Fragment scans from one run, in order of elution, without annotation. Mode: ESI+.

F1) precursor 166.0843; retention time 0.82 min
103.052:36
120.080:842
121.082:57
131.046:30
149.044:24
166.086:999

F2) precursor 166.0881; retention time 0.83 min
84.961:37
87.044:22
93.062:50
103.059:47
109.062:32
120.079:976
143.995:34
149.059:130
162.007:36
166.086:999

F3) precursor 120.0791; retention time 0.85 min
120.010:209
120.081:999
120.354:29

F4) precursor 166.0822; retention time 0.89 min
107.048:21
120.080:999
121.072:28
122.087:29
124.090:24
131.045:29
149.058:101

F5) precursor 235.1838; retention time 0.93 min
86.097:167
123.078:49
179.102:46
217.108:79
235.181:999

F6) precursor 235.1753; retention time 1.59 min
86.093:999
133.098:202
210.959:192
218.060:207

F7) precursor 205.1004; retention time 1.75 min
142.992:41
144.079:47
146.058:193
159.097:41
188.070:999
189.077:165
205.098:226

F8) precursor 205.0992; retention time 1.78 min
144.110:36
146.056:45
164.994:24
170.060:21
182.006:27
186.999:32
188.030:28
188.071:999
189.078:153
205.098:288

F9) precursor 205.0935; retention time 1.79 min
143.076:39
144.080:30
146.060:99
147.067:50
170.066:25
188.070:999
189.074:165

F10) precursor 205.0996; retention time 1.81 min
97.994:118
108.002:46
146.059:214
159.093:261
160.093:59
169.081:40
170.061:59
188.072:999
189.074:252
205.097:311

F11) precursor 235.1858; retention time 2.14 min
86.096:999
87.100:320
193.052:193
205.089:219

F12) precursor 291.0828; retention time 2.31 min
123.046:154
135.047:95
139.037:403
147.045:119
163.043:106
164.043:26
165.053:358
174.895:147
179.068:60
207.064:106
247.135:77
262.882:90
291.086:999

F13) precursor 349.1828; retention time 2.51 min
149.022:78
186.078:82
186.150:27
197.090:31
212.058:73
241.047:80
264.945:126
303.113:68
311.138:119
349.185:999

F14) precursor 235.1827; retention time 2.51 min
86.095:105
198.979:26
212.993:40
235.180:999

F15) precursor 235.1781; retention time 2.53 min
86.096:999
87.101:356
99.994:247
217.109:173
219.158:173
229.997:300

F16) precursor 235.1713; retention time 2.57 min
86.094:999
87.095:292
105.065:137
192.957:151

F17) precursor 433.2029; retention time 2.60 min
180.230:262
209.077:69
287.088:57
302.794:43
339.978:37
351.087:59
361.014:57
415.243:39
433.204:999

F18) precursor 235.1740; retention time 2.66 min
86.095:999
121.018:175
213.977:194
230.960:61

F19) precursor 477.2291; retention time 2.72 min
169.049:35
307.098:16
313.178:36
329.160:51
338.081:24
343.135:21
344.958:18
434.110:27
457.244:16
471.160:13
475.149:31
477.230:999

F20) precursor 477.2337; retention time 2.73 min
150.101:41
153.057:22
153.083:11
155.079:33
185.053:42
210.019:29
213.085:43
241.188:8
256.980:16
265.103:62
266.914:21
294.910:34
298.807:19
307.031:35
328.145:18
367.207:29
434.257:26
475.296:17
477.229:999

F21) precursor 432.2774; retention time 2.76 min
131.067:217
175.105:220
177.117:316
215.036:136
221.139:143
222.149:253
223.148:103
229.070:176
231.120:206
239.147:242
292.935:206
293.179:198
325.111:305
327.213:162
347.191:125
387.102:129
394.022:154
397.241:224
414.976:107
415.261:999
416.256:470
417.882:51

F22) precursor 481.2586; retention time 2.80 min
137.060:231
151.038:36
165.070:89
179.071:48
233.074:45
234.069:66
243.035:22
263.121:49
279.090:48
281.105:49
281.123:50
283.096:55
297.105:93
301.130:58
315.146:59
383.041:65
419.104:45
479.236:57
481.260:999

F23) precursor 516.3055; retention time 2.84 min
133.087:153
181.045:212
200.100:125
229.040:93
243.012:91
244.117:85
319.088:91
320.010:96
334.989:133
437.012:147
449.269:37
497.108:91
499.282:999
500.266:224
500.298:130

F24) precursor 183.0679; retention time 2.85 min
107.088:163
113.963:196
123.042:173
124.037:219
141.952:173
153.052:163
159.973:147
173.082:140
183.065:999

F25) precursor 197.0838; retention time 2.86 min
154.960:179
197.085:999

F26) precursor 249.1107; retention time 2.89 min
131.082:30
161.095:86
169.077:166
205.008:101
243.102:148
249.109:999

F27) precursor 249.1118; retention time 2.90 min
128.059:71
158.051:75
174.067:91
187.080:127
189.090:102
200.082:50
202.058:125
203.065:89
205.097:112
206.093:106
221.118:134
231.121:132
249.115:999

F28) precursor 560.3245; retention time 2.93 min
99.043:169
125.063:97
129.051:128
133.081:118
150.970:116
177.106:101
181.053:118
199.096:263
205.044:157
237.021:82
261.128:138
301.113:133
307.164:84
331.116:72
331.175:101
335.179:106
371.114:118
372.114:72
399.092:191
399.149:104
403.090:147
457.029:82
525.287:145
543.301:982
544.303:210
546.307:84
558.200:80
560.324:999

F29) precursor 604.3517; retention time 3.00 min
181.050:83
183.079:57
196.978:129
217.101:76
222.035:79
231.061:87
249.940:117
283.161:155
287.110:102
305.157:100
307.361:40
313.194:53
340.131:62
342.117:104
368.891:89
425.200:91
435.196:55
449.112:81
478.952:70
508.300:57
527.580:66
587.323:662
588.342:159
588.366:157
589.310:26
604.360:999

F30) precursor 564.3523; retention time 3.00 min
133.084:102
167.069:115
175.094:142
221.139:162
244.994:105
321.081:60
389.124:130
418.124:62
419.124:110
441.282:85
459.108:115
460.280:75
501.187:100
547.327:327
547.383:40
548.334:175
549.359:125
564.358:999

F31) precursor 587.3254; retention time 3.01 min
89.058:281
111.044:134
114.060:69
128.038:189
133.087:608
155.070:180
177.110:424
177.816:143
239.149:249
253.076:226
261.131:221
287.098:239
288.150:249
307.160:51
315.165:115
337.104:189
368.173:212
394.213:239
437.238:106
455.241:147
585.156:295
587.326:999

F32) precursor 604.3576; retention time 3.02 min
133.082:353
134.971:69
137.056:159
177.107:150
195.116:69
211.074:169
225.156:209
271.062:147
283.152:44
325.165:153
331.185:153
352.060:115
398.933:75
405.189:128
423.203:206
424.480:209
472.108:78
481.278:137
515.158:209
545.514:169
587.165:78
587.330:943
588.349:231
589.388:131
591.707:37
601.198:181
602.136:128
604.354:999

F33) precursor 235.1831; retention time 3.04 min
86.097:395
235.181:999

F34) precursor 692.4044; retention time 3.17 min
133.088:250
134.088:183
155.066:92
171.082:119
173.086:261
175.095:189
177.102:97
221.134:180
229.105:114
239.156:164
273.069:122
275.098:69
305.165:280
307.119:58
310.127:92
331.165:69
337.003:44
345.052:105
499.080:47
544.012:128
547.204:72
638.962:86
659.195:80
675.377:178
690.248:119
692.410:999

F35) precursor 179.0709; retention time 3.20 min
163.035:212
174.979:199
176.013:155
179.072:999

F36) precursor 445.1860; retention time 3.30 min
133.081:120
152.072:248
177.117:130
221.140:72
248.065:115
305.174:234
345.016:93
349.127:53
385.100:139
388.687:96
401.194:88
425.146:91
443.129:232
445.187:999

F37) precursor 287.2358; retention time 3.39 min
95.086:58
162.979:106
184.171:999
185.175:118
187.010:159
255.039:40
261.038:78
265.088:67

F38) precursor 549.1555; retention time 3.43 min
133.076:99
173.030:68
181.054:54
184.074:81
197.079:54
203.111:90
207.069:83
265.096:41
283.028:66
287.148:98
315.120:78
328.212:74
337.160:78
339.153:74
365.076:48
372.213:112
403.008:104
424.068:57
451.065:47
453.949:62
468.954:72
491.225:54
505.042:50
527.014:74
529.045:72
549.155:999

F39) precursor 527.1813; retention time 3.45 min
111.041:110
161.096:86
181.050:999
182.048:182
184.070:56
185.079:124
186.088:73
199.060:209
207.105:56
233.067:67
235.093:64
237.003:52
241.145:49
246.035:51
281.068:63
285.014:47
310.108:60
325.098:152
335.193:65
343.106:287
345.103:46
372.158:41
409.091:68
442.111:83
482.022:47
494.103:87
523.244:51
525.188:91

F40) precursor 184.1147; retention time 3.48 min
85.062:184
108.956:87
120.047:133
159.967:200
161.100:284
162.002:144
162.108:173
163.116:130
179.119:154
180.015:173
184.115:999

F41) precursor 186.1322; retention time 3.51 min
99.063:110
145.928:181
163.113:999
164.122:172
169.083:145
181.099:142
181.126:388
181.951:133
186.129:958

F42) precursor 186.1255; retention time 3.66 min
75.026:109
93.038:149
99.064:109
111.039:63
116.003:142
127.091:235
145.104:182
145.927:103
147.075:153
163.114:999
164.109:84
181.126:268
182.126:98

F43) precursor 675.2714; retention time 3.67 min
97.062:45
151.039:684
152.048:59
155.070:105
169.050:79
177.103:68
181.049:626
199.061:70
219.102:74
226.133:45
282.108:48
295.080:103
310.212:56
313.089:999
313.168:45
314.097:101
314.131:51
327.156:126
327.183:98
343.096:108
370.171:61
387.200:50
389.159:46
451.304:59
462.105:45
463.247:52
473.173:50
629.194:51

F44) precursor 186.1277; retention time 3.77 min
147.081:132
163.113:999
164.115:125
181.013:229
181.128:488
183.117:109
183.130:88
186.131:990

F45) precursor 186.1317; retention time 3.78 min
97.125:41
121.065:94
125.983:76
127.093:202
128.937:69
145.105:243
151.109:81
163.115:999
163.149:39
164.003:30
164.118:105
181.126:470
181.948:101
182.127:113
186.133:940

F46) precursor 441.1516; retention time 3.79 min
125.029:384
139.115:725
209.078:439
219.092:582
227.130:582
233.082:417
249.097:307
263.054:351
267.162:428
281.080:999
319.095:692
334.121:483
338.111:900
357.240:362
402.030:593
415.064:790
420.894:231
439.195:461
439.264:428

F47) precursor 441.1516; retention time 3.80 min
89.061:169
143.114:54
165.058:165
226.070:216
236.981:245
245.109:162
274.167:207
321.075:121
329.060:108
338.840:146
345.028:175
369.118:89
384.062:130
385.047:86
389.032:185
425.161:172
435.256:45
441.147:999

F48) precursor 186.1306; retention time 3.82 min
76.020:99
121.065:82
125.032:74
127.092:152
142.969:110
145.102:194
163.115:999
164.117:91
181.130:316
182.127:68
186.132:651

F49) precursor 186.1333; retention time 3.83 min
96.995:78
99.062:119
107.049:117
107.086:76
127.090:145
131.087:71
139.109:40
145.103:100
146.104:164
151.104:108
163.115:999
164.117:90
177.028:106
181.123:467
182.127:55
186.132:993

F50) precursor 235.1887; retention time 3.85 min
86.098:999
137.097:636
175.076:658
199.006:749
212.951:556

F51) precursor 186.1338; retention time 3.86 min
127.095:138
128.094:115
145.106:98
162.009:40
163.114:812
163.942:93
164.116:295
181.125:435
181.955:93
182.128:73
186.131:999

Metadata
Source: Homo sapiens
Acquired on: maXis
Preparation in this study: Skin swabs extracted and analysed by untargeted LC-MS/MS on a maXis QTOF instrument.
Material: skin swab
Clinical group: healthy
Dataset: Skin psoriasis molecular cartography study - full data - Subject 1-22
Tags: Skin, Psoriasis
MassIVE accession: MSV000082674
